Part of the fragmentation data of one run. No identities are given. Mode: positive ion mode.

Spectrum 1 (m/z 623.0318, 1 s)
strong (>30%): 477.9889 540.0057 558.0187 623.0307
medium (5-30%): 269.9350 289.9404 331.9546 351.9564 393.9702 413.9775 415.9704 455.9854 457.9799 475.9949 478.9876 541.0106
weak (<5%): 125.9969 204.9746 247.9341 274.9365 287.9466 290.9250 311.9487 333.9536 353.9570 373.9601 395.9706 559.0276

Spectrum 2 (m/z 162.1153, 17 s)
strong (>30%): 102.0972 103.0413 162.1139
medium (5-30%): 103.0994 104.0483 130.0703 132.0842
weak (<5%): 102.0539

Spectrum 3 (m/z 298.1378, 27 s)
strong (>30%): 166.0751 206.0824 224.0941 298.1393
medium (5-30%): 110.0767 112.0887 136.0631 149.0636 155.0278 160.0824 164.0753 167.0538 169.0459 170.0554 174.0561 177.0995 178.0895 179.0717 181.0865 188.0693 207.0792 209.0786 221.0907 225.0930 231.0729 238.1124 248.1042 266.1143

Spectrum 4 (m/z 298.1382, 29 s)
strong (>30%): 166.0755 206.0821 224.0924
medium (5-30%): 112.0925 136.0691 141.0617 146.0616 149.0475 152.0630 155.0393 166.0403 167.0638 169.9885 176.1107 178.0893 179.0735 184.9694 188.0745 191.0638 192.0704 207.0847 209.0865 221.0725 225.0997 238.1195 256.1216 267.1247 298.1381

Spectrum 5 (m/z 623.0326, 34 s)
strong (>30%): 393.9688 477.9921 540.0043 558.0166 623.0318
medium (5-30%): 269.9357 287.9458 289.9442 311.9483 331.9498 333.9511 351.9620 352.9484 353.9582 373.9643 413.9791 415.9690 455.9834 457.9835 475.9936 541.0098 559.0034
weak (<5%): 125.9949 290.9218 309.9564 329.9653 478.9876 559.0349

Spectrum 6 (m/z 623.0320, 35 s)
strong (>30%): 477.9840 540.0060 558.0200 623.0314
medium (5-30%): 125.9947 269.9361 287.9502 289.9420 291.9377 292.9252 329.9509 331.9506 333.9477 351.9625 352.9389 353.9561 373.9630 393.9693 395.9706 413.9772 415.9742 455.9883 457.9812 475.9932 478.9881 541.0104 559.0253
weak (<5%): 416.9600

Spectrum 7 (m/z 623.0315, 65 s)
strong (>30%): 477.9895 540.0059 558.0139 623.0323
medium (5-30%): 287.9492 289.9439 290.9269 291.9440 331.9535 351.9587 353.9555 393.9692 395.9647 413.9766 415.9717 455.9851 457.9836 475.9947 541.0056 559.0139
weak (<5%): 125.9952 269.9373 274.9345 333.9466 352.9491 371.9698 373.9626 478.9858

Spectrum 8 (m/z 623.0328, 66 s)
strong (>30%): 477.9889 540.0063 558.0120 623.0313
medium (5-30%): 125.9950 269.9373 289.9435 290.9317 329.9572 331.9526 351.9584 353.9502 393.9698 413.9780 415.9731 455.9861 457.9881 475.9928 478.9846 541.0113
weak (<5%): 204.9740 247.9368 274.9339 291.9414 311.9448 373.9601 395.9653 559.0205

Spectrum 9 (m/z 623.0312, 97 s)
strong (>30%): 477.9892 540.0052 623.0320
medium (5-30%): 269.9417 289.9418 291.9411 331.9547 351.9590 353.9533 373.9669 393.9729 413.9767 415.9704 455.9893 457.9849 475.9944 541.0095 558.0167
weak (<5%): 204.9752 287.9496 290.9252 292.9219 309.9541 333.9481 349.9672 395.9623 478.9718 559.0255

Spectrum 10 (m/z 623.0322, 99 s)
strong (>30%): 477.9904 540.0065 558.0172 623.0314
medium (5-30%): 125.9941 269.9421 289.9429 331.9520 351.9575 353.9529 393.9690 413.9772 415.9735 455.9879 457.9828 475.9927 541.0055
weak (<5%): 204.9760 287.9484 290.9333 291.9390 329.9577 333.9522 349.9622 391.9743 395.9666 478.9850 559.0222

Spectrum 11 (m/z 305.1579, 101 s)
strong (>30%): 133.1129 137.0631 151.1340 168.9953 185.0881 191.0750 215.0514 223.0892 233.1567 258.0743 303.1416

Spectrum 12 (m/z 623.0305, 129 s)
strong (>30%): 477.9909 540.0055 558.0164 623.0328
medium (5-30%): 269.9404 287.9485 289.9445 291.9398 331.9536 351.9581 353.9505 393.9718 395.9687 413.9774 415.9708 455.9908 457.9810 475.9930 478.9866 541.0056
weak (<5%): 125.9954 267.9458 274.9321 290.9272 309.9561 329.9596 333.9479 373.9633

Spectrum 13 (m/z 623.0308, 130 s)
strong (>30%): 477.9869 540.0051 558.0195 623.0333
medium (5-30%): 247.9369 269.9394 287.9463 289.9441 291.9386 329.9619 331.9540 351.9629 353.9580 393.9700 413.9753 415.9728 455.9872 457.9881 475.9925 541.0056
weak (<5%): 125.9943 204.9781 245.9385 290.9288 333.9480 391.9734 478.9792 559.0254

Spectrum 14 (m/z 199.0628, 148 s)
strong (>30%): 140.0498 151.0437
medium (5-30%): 125.0271 140.0147 141.0524 149.0583 151.0810 152.0407 152.0636 170.0954 171.1064 179.0711 181.0381 197.1202
weak (<5%): 108.0153 110.0371 111.0532 123.0445 137.0905 169.1357

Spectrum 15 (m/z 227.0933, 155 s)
strong (>30%): 140.0513 181.0482
medium (5-30%): 107.0946 123.0475 138.0321 142.0269 181.0864 182.0549 217.0677
weak (<5%): 95.0569 97.0642 108.0270 110.0137 110.0488 121.0654 125.0288 126.0266 138.0129 138.0607 140.1130 141.0502 153.0555 164.0686 170.0410 171.0672 179.0716 182.0927 208.1152

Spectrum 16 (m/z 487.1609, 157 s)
strong (>30%): 209.0765 301.0722
medium (5-30%): 226.0207 283.1166 302.0805 303.0651
weak (<5%): 165.0480 196.1241 210.0771 212.1415 237.0805 274.1345 294.0178 351.1586 397.2707 411.1465

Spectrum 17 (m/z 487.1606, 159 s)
strong (>30%): 209.0801 301.0728
medium (5-30%): 210.0821 302.0747 303.0643
weak (<5%): 146.0674 208.0103 215.1237 226.0296 261.0517 284.1213 319.0865

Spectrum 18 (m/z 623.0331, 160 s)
strong (>30%): 477.9887 540.0055 558.0150 623.0320
medium (5-30%): 269.9388 289.9433 331.9500 333.9466 351.9550 353.9589 393.9706 413.9782 415.9734 455.9865 457.9843 475.9914 541.0108
weak (<5%): 204.9780 245.9366 287.9507 290.9282 291.9370 329.9613 352.9451 354.9436 395.9539 478.9799 559.0233

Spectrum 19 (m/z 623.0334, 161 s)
strong (>30%): 477.9878 540.0065 558.0189 623.0309
medium (5-30%): 267.9404 287.9527 289.9447 290.9260 291.9422 329.9580 331.9533 351.9563 353.9565 371.9730 373.9682 393.9701 395.9658 413.9802 415.9725 455.9868 457.9776 475.9957 478.9889 541.0054
weak (<5%): 269.9381 274.9332 309.9595 333.9545

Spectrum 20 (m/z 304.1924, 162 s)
strong (>30%): 97.0669 130.0598 137.1043 138.0566 142.0688 146.0989 147.1224 158.0727 160.0580 164.0773 168.0950 170.0956 184.0011 185.0903 187.0930 194.0997 196.1160 208.0981 212.1107 214.0949 234.0729 245.0781 246.1532 249.0394 250.1602 251.1637 268.1679 273.1190

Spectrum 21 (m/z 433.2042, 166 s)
strong (>30%): 433.2016
medium (5-30%): 99.0409 114.0699 135.0323 140.0559 147.1276 181.0785 183.0861 207.1056 209.0779 230.0650 232.0631 240.0234 299.1590 303.0887 318.0180 337.0302 343.1248

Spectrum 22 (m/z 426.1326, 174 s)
strong (>30%): 184.0773 241.0975 255.1116 256.0962 283.1049
medium (5-30%): 98.9898 104.1123 124.9967 136.0765 164.0609 164.0765 210.0957 211.0901 226.0579 227.1187 228.1005 231.0553 240.0965 245.1415 249.0631 251.0990 254.0699 257.1039 266.0604 266.0826 268.0774 284.0956 301.1144

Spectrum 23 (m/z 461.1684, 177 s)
strong (>30%): 231.0544 249.0655 305.0914
medium (5-30%): 195.0333 213.0435 215.0320 235.0853 241.0979 249.0082 250.0733 254.0784 287.0428 287.0798 288.0866 306.0864 328.0981
weak (<5%): 105.0327 148.0822 172.1423 214.0443 235.0433 268.1030 276.1193 286.0819 303.1054 311.1022 312.1917 364.1783

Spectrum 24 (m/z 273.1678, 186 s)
strong (>30%): 273.1672
medium (5-30%): 271.1512
weak (<5%): 95.0887 96.0592 99.0467 105.0128 107.0905 109.1035 133.0782 135.0840 147.0884 159.0831 162.1053 176.0688 181.0264 185.0654 189.0404 189.0653 195.0957 197.1339 208.1200 214.0748 226.1205 230.0633 249.0553 251.0818

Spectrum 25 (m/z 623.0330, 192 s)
strong (>30%): 477.9899 540.0055 558.0170 623.0322
medium (5-30%): 289.9428 291.9382 331.9560 333.9471 351.9604 373.9676 393.9694 413.9792 415.9726 455.9864 457.9807 475.9933 478.9917 541.0067 559.0173
weak (<5%): 125.9962 204.9798 269.9374 329.9565 353.9527 395.9530 411.9807 539.8771 602.0121

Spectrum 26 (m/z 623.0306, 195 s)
strong (>30%): 477.9900 540.0053 558.0167 623.0316
medium (5-30%): 125.9985 289.9436 290.9303 331.9527 351.9632 353.9573 373.9687 393.9701 395.9683 413.9681 415.9692 455.9828 457.9854 475.9922 541.0056
weak (<5%): 204.9768 287.9431 292.9289 329.9546 333.9531 416.9678 478.9687 539.8877 559.0159

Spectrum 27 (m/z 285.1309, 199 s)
strong (>30%): 231.0816 257.0960 285.1297
medium (5-30%): 135.0292 152.0694 189.0339 193.0528 205.1023 213.0679 213.1075 223.0537 232.0829 239.0877 243.0810 245.0716 249.0918 251.0881 258.0948 263.0732 269.0986
weak (<5%): 125.1020 135.0806 153.0401 161.0797 185.0358 246.0709 270.0182 283.1368

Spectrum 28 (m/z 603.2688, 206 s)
strong (>30%): 263.0802 415.1619
medium (5-30%): 227.0581 245.0717 264.0852 281.0884 286.0980 416.1629
weak (<5%): 265.0804 417.1570 433.1703

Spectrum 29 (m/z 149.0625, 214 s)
strong (>30%): 105.0385
medium (5-30%): 106.0405 149.0647

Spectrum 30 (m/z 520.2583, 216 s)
strong (>30%): 177.0590 236.0602 323.1994 341.2061
medium (5-30%): 111.0874 126.0210 139.0831 145.0310 145.1030 157.1040 159.0860 159.1200 173.1378 185.1316 187.1444 199.1491 208.0648 213.1317 215.1449 247.1377 295.1996 299.2046 313.2172 314.2190 342.2046 448.2083 466.2063 467.2415

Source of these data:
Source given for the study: animalia
Instrument: maXis
Preparation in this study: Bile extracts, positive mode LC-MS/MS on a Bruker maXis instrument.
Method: positive mode LC-MS/MS, maXis
Material: bile
Project: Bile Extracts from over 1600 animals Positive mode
